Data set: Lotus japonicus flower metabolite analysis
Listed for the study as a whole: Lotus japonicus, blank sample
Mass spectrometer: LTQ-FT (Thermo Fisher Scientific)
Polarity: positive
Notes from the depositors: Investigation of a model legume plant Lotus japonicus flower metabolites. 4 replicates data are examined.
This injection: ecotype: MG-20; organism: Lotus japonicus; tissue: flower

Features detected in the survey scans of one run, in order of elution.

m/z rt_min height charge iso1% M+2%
207.159 18.99 1.4e4 - - -
301.204 19.00 1.1e5 - - -
333.116 19.00 1.2e5 - - -
356.192 19.00 8.0e4 - - -
657.166 19.02 3.7e4 - - -
418.149 19.03 1.3e5 - - -
327.201 19.05 1.4e5 - - -
344.223 19.05 7.4e4 - - -
391.284 19.05 1.7e4 - - -
365.157 19.07 3.4e4 - - -
262.129 19.08 3.5e4 - - -
362.181 19.10 4.8e4 - - -
741.224 19.11 8.2e4 1 40 -
318.118 19.11 6.7e4 - - -
249.206 19.13 6.2e4 - - -
365.157 19.13 5.9e4 - - -
411.223 19.14 5.4e4 - - -
401.149 19.15 1.0e5 - - -
346.113 19.16 3.9e4 - - -
579.171 19.16 3.3e4 - - -
252.217 19.16 2.0e4 - - -
283.174 19.17 1.2e5 - - -
444.208 19.17 2.9e4 - - -
803.224 19.19 2.2e4 - - -
597.181 19.19 1.5e4 - - -
657.167 19.22 5.4e4 - - -
617.148 19.22 2.9e4 - - -
252.217 19.23 5.2e4 - - -
593.169 19.23 3.7e4 - - -
536.198 19.23 3.6e4 - - -
224.186 19.23 2.6e4 - - -
592.166 19.25 1.1e5 - - -
919.273 19.26 1.1e5 1 37 -
312.165 19.28 6.1e4 - - -
303.155 19.28 3.4e4 - - -
595.153 19.28 1.9e4 - - -
391.285 19.28 1.5e4 - - -
569.114 19.29 4.5e4 - - -
271.188 19.29 2.5e4 - - -
283.176 19.30 7.5e4 - - -
580.129 19.30 5.8e4 - - -
240.181 19.31 1.7e4 - - -
449.108 19.32 6.5e4 - - -
513.218 19.32 4.2e4 - - -
224.186 19.32 2.6e4 - - -
267.236 19.32 2.3e4 - - -
1352.338 19.34 3.0e4 - - -
1178.792 19.34 3.0e4 - - -
301.205 19.35 1.9e4 - - -
642.223 19.35 1.7e4 - - -
260.113 19.37 5.6e4 - - -
266.233 19.38 1.1e5 - - -
602.130 19.38 4.6e4 - - -
1178.293 19.38 2.3e4 - - -
239.149 19.40 2.7e4 - - -
770.172 19.40 1.7e4 - - -
207.159 19.40 1.4e4 - - -
399.165 19.41 4.9e4 - - -
818.273 19.41 3.7e4 - - -
1206.411 19.41 2.7e4 - - -
261.131 19.41 1.9e4 - - -
252.217 19.43 8.7e4 - - -
434.202 19.43 1.4e5 1 20 -
249.206 19.43 6.5e4 - - -
792.189 19.43 4.7e4 2 58 -
1447.416 19.43 2.6e4 - - -
391.285 19.43 1.9e4 - - -
266.233 19.44 1.1e5 - - -
611.162 19.44 8.0e4 1 31 -
1367.376 19.44 4.0e4 1 84 -
262.129 19.44 3.7e4 - - -
279.155 19.46 1.3e5 - - -
260.113 19.46 4.9e4 - - -
1383.373 19.46 2.7e4 - - -
305.157 19.47 3.8e4 - - -
1448.421 19.47 1.6e4 - - -
307.187 19.49 2.1e4 - - -
329.236 19.49 2.0e4 - - -
675.187 19.49 1.5e4 - - -
285.209 19.50 6.9e4 - - -
283.177 19.52 1.3e5 - - -
866.336 19.52 1.3e5 1 35 -
249.206 19.52 7.1e4 - - -
277.139 19.52 4.1e4 - - -
301.140 19.52 1.5e4 - - -
613.177 19.55 1.2e5 1 33 -
597.182 19.55 1.0e5 1 26 -
596.170 19.55 8.0e4 - - -
207.159 19.57 1.4e4 - - -
592.168 19.58 1.1e5 - - -
569.114 19.58 7.6e4 1 28 -
406.207 19.60 4.2e4 - - -
642.203 19.60 3.9e4 - - -
593.170 19.60 2.0e4 - - -
628.124 19.60 1.3e4 - - -
285.210 19.61 5.3e4 - - -
376.160 19.61 1.3e5 1 19 -
384.223 19.61 3.6e4 - - -
381.133 19.61 3.1e4 - - -
295.267 19.63 2.8e4 - - -
421.175 19.63 2.8e4 - - -
224.186 19.63 2.1e4 - - -
381.116 19.63 1.4e4 - - -
889.263 19.64 4.6e4 1 47 -
617.148 19.64 1.8e4 - - -
239.148 19.66 9.2e4 - - -
333.113 19.67 1.1e5 - - -
924.240 19.67 5.1e4 1 26 -
699.225 19.67 2.3e4 - - -
252.217 19.68 1.1e5 - - -
581.133 19.68 2.8e4 - - -
919.285 19.69 4.4e4 1 58 -
467.118 19.69 2.9e4 - - -
345.231 19.70 1.0e5 - - -
580.130 19.70 8.2e4 - - -
346.113 19.72 6.7e4 - - -
368.095 19.72 5.9e4 - - -
708.246 19.72 5.5e4 - - -
751.271 19.72 2.7e4 - - -
484.145 19.73 2.8e4 - - -
333.116 19.75 2.6e4 - - -
856.288 19.76 6.2e4 - - -
428.301 19.76 5.5e4 - - -
367.150 19.76 4.1e4 - - -
525.208 19.76 3.7e4 - - -
616.144 19.76 2.1e4 - - -
301.139 19.76 1.8e4 - - -
617.149 19.76 1.6e4 - - -
366.112 19.78 6.9e4 - - -
627.156 19.78 6.2e4 - - -
770.172 19.78 3.1e4 - - -
886.262 19.78 2.8e4 - - -
880.351 19.79 8.8e4 1 33 -
249.206 19.79 8.0e4 - - -
627.120 19.79 5.9e4 - - -
277.138 19.81 1.5e5 - - -
889.262 19.81 4.0e4 1 42 -
261.131 19.81 2.0e4 - - -
867.217 19.82 5.2e4 - - -
564.099 19.84 6.2e4 - - -
569.114 19.84 5.3e4 - - -
279.155 19.84 4.4e4 - - -
327.134 19.84 2.8e4 - - -
398.202 19.85 6.2e4 - - -
601.131 19.85 4.4e4 - - -
653.261 19.87 2.2e4 - - -
658.235 19.89 3.0e4 - - -
271.188 19.89 2.5e4 - - -
608.162 19.89 2.0e4 - - -
356.191 19.90 3.0e4 - - -
476.177 19.90 1.0e5 - - -
633.144 19.90 2.8e4 - - -
328.160 19.90 1.7e4 - - -
406.207 19.92 1.2e5 - - -
224.186 19.92 2.6e4 - - -
305.159 19.93 1.1e5 - - -
580.130 19.93 3.5e4 - - -
1367.375 19.95 4.2e4 - - -
252.218 19.96 5.8e4 - - -
406.182 19.96 3.7e4 - - -
367.150 19.96 2.8e4 - - -
407.166 19.97 9.6e4 - - -
249.206 19.98 7.7e4 - - -
384.223 19.98 4.6e4 - - -
409.184 19.98 3.1e4 - - -
240.180 19.99 1.5e5 - - -
1162.378 19.99 6.5e4 1 63 -
394.213 19.99 4.2e4 - - -
417.289 20.01 1.1e5 - - -
380.128 20.02 3.9e4 - - -
872.283 20.04 3.5e4 - - -
266.233 20.08 1.2e5 - - -
433.113 20.08 8.5e4 - - -
249.206 20.08 7.5e4 - - -
802.278 20.08 5.0e4 - - -
919.273 20.10 1.6e4 - - -
756.724 20.11 2.1e4 - - -
389.216 20.12 1.4e5 - - -
277.140 20.12 7.8e4 - - -
373.190 20.13 7.4e4 - - -
372.181 20.13 2.1e4 - - -
347.117 20.14 8.6e4 - - -
691.220 20.14 4.3e4 - - -
888.316 20.14 1.7e4 - - -
391.172 20.16 5.6e4 - - -
284.207 20.17 8.2e4 - - -
751.271 20.19 7.1e4 - - -
1124.309 20.19 5.6e4 - - -
305.157 20.19 2.9e4 - - -
327.201 20.19 1.4e4 - - -
368.095 20.20 8.9e4 - - -
1163.381 20.20 3.9e4 - - -
283.175 20.20 2.6e4 - - -
393.207 20.21 1.4e5 - - -
279.155 20.21 7.4e4 - - -
751.315 20.22 4.0e4 - - -
262.129 20.22 3.1e4 - - -
349.183 20.23 6.8e4 - - -
422.196 20.23 7.5e4 - - -
361.186 20.25 5.8e4 - - -
